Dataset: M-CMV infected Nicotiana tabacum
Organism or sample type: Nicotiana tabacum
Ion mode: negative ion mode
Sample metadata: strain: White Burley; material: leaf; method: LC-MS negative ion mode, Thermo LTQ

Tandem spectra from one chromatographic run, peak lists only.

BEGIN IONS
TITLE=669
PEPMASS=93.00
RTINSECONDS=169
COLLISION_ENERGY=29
92.80 100
END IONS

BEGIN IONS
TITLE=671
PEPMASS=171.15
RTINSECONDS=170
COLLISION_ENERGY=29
170.89 100
154.01 6
152.94 12
151.97 1
126.97 9
124.94 3
END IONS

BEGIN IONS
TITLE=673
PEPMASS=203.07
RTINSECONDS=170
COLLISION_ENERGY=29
170.94 100
END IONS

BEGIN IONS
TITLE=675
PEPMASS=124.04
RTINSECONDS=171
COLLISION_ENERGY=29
123.98 42
104.84 8
79.82 48
79.19 27
61.65 100
END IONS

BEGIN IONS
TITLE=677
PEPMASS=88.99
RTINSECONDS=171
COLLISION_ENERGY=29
88.73 100
74.92 1
END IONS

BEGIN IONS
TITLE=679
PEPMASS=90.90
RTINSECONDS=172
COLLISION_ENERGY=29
90.73 100
90.04 11
END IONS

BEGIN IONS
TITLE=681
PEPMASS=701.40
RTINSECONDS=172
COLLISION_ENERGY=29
684.32 13
670.38 47
669.31 100
658.42 4
657.30 13
640.36 7
626.43 8
625.31 16
608.37 9
END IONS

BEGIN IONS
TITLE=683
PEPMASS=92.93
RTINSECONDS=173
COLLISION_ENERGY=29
92.80 100
72.90 1
71.93 1
END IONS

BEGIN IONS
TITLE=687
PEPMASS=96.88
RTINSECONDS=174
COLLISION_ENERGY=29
96.77 100
52.70 3
END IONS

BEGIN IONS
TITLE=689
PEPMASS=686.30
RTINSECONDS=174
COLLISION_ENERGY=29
655.30 29
654.25 100
610.39 6
END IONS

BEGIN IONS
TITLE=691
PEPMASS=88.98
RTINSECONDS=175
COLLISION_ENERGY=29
88.75 100
75.91 1
END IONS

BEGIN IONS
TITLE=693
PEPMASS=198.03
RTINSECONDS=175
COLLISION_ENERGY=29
198.07 4
180.87 100
END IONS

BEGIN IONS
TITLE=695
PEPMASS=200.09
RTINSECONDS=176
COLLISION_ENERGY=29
182.93 100
181.91 25
END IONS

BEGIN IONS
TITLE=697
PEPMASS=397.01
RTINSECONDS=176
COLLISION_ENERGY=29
197.95 100
END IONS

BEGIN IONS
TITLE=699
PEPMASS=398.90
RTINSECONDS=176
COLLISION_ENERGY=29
199.94 49
198.99 46
197.88 100
END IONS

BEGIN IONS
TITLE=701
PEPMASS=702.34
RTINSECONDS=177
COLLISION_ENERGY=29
685.45 8
684.36 33
671.28 25
670.23 100
658.39 5
640.31 5
627.34 19
626.40 71
608.31 5
582.39 5
520.25 7
519.30 42
488.31 5
487.21 28
END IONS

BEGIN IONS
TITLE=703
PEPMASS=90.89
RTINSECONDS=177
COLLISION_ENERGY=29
90.75 100
90.02 9
END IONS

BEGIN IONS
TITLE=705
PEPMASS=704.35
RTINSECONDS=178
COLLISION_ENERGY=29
686.29 8
685.36 34
672.33 21
671.29 100
659.37 5
641.41 4
628.39 16
627.47 61
626.53 7
521.36 6
520.37 28
519.30 11
488.37 19
487.45 10
END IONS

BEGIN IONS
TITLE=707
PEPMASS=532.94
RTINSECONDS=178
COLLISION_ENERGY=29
501.27 9
489.07 100
371.19 14
END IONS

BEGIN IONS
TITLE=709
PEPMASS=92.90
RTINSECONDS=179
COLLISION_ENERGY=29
92.89 100
92.27 16
END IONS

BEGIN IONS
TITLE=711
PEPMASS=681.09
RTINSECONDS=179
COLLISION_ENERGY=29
519.02 100
357.17 10
END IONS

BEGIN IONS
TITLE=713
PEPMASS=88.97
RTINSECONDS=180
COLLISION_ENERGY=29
88.73 100
87.75 5
END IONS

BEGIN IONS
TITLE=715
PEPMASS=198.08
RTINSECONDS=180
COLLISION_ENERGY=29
181.94 11
180.79 100
END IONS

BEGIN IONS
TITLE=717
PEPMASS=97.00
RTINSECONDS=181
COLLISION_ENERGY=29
96.70 100
52.78 3
END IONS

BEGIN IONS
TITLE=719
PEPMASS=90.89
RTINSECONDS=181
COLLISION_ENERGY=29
90.75 100
76.90 1
59.90 1
58.94 1
END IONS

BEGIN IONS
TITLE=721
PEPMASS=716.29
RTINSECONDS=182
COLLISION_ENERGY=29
684.26 100
END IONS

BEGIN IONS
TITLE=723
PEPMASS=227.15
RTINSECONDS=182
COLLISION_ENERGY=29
209.11 100
END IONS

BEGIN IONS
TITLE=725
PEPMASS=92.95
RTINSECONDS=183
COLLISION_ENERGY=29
92.77 100
72.92 1
71.91 1
60.91 1
59.95 1
END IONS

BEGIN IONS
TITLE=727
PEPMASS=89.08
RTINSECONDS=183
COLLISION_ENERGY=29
88.78 100
75.90 1
74.90 1
END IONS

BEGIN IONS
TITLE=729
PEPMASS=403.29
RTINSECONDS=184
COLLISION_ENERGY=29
385.26 5
248.06 8
247.11 100
241.16 4
173.90 7
173.05 93
END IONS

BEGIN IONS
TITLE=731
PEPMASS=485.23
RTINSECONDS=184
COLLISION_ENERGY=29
468.37 11
467.15 38
457.22 6
371.37 7
370.28 4
324.07 6
323.05 25
306.12 16
305.03 100
221.15 10
204.08 6
202.96 29
190.14 5
189.04 83
174.96 10
161.02 35
160.39 9
145.92 6
END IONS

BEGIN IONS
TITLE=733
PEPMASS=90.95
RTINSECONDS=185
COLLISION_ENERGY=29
90.73 100
60.04 1
END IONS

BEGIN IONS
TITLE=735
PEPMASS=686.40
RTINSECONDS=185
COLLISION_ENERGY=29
655.31 17
654.28 100
610.46 4
END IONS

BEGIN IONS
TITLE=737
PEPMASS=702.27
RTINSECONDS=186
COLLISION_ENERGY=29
685.35 5
684.32 35
671.34 14
670.24 84
658.36 4
627.31 9
626.34 100
519.21 26
487.26 31
END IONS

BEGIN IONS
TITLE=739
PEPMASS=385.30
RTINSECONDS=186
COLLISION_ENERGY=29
222.99 100
205.03 88
178.90 5
160.98 40
153.02 84
END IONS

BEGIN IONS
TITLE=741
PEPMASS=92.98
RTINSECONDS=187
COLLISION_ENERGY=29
92.73 100
73.89 1
61.90 1
END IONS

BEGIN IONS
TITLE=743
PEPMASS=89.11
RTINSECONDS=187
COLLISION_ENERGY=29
88.80 100
88.02 7
END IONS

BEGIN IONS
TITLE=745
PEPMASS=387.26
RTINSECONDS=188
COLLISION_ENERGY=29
369.18 4
224.88 51
207.04 58
189.09 5
178.97 56
160.81 100
158.80 8
142.93 13
118.85 4
112.95 5
END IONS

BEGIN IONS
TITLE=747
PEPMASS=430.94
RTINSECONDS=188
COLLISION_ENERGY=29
417.06 5
387.00 100
385.17 27
347.39 5
269.22 5
268.17 9
215.08 7
160.86 9
END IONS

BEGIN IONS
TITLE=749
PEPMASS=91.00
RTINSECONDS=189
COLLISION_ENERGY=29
90.75 100
89.00 1
71.91 1
END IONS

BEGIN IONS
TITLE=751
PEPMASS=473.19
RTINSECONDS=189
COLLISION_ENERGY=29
431.13 7
413.21 100
END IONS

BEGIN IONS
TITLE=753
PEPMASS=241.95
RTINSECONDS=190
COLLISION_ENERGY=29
224.89 100
END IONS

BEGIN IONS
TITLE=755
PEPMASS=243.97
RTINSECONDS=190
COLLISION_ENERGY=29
227.92 7
226.80 100
226.14 17
END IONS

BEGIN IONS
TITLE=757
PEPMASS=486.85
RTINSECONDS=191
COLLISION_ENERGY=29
243.98 81
243.06 14
241.97 100
224.99 5
END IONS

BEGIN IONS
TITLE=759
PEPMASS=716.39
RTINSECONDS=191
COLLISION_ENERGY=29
698.35 7
685.38 31
684.36 100
640.41 7
517.21 8
END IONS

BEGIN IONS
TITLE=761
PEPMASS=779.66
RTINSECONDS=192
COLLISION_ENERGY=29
536.29 20
535.25 100
END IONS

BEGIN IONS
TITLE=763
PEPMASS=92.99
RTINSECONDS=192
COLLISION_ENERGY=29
92.82 100
59.97 1
END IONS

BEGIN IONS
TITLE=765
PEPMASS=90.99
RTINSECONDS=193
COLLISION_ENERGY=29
90.70 100
73.05 1
70.98 1
END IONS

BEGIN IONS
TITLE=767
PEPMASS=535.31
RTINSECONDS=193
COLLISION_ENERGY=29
517.15 8
504.31 16
503.33 100
END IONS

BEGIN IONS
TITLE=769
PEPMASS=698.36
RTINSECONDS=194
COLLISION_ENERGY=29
667.34 34
666.36 100
END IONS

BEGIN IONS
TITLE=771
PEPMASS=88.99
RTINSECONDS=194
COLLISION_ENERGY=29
88.72 100
70.91 1
END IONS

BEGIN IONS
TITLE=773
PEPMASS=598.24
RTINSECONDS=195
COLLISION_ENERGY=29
536.32 18
535.28 100
END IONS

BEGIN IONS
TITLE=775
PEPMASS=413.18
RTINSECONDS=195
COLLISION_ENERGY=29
335.24 6
178.84 100
160.86 50
148.85 8
142.83 40
130.71 10
124.74 4
END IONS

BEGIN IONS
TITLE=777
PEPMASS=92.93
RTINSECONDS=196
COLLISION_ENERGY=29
92.75 100
73.88 1
72.97 1
END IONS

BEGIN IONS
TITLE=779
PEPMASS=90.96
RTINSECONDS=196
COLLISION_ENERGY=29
90.68 100
END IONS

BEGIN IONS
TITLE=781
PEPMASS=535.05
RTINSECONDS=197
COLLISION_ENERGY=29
503.25 23
373.10 100
END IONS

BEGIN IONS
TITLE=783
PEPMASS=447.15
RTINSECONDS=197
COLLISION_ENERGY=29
361.03 37
331.06 100
285.23 5
END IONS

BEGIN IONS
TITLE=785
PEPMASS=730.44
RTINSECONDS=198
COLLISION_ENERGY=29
699.29 33
698.23 100
686.40 5
685.42 16
684.44 57
652.38 9
641.57 9
640.35 23
609.46 12
608.38 22
END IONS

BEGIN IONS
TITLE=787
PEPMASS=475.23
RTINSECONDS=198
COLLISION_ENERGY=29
448.37 7
447.28 29
296.19 18
295.09 100
267.04 5
END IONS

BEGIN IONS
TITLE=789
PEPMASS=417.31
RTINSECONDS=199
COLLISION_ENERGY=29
399.31 4
381.19 4
262.19 7
261.11 100
248.10 10
246.97 94
188.02 8
187.14 94
173.91 7
172.95 87
125.01 13
END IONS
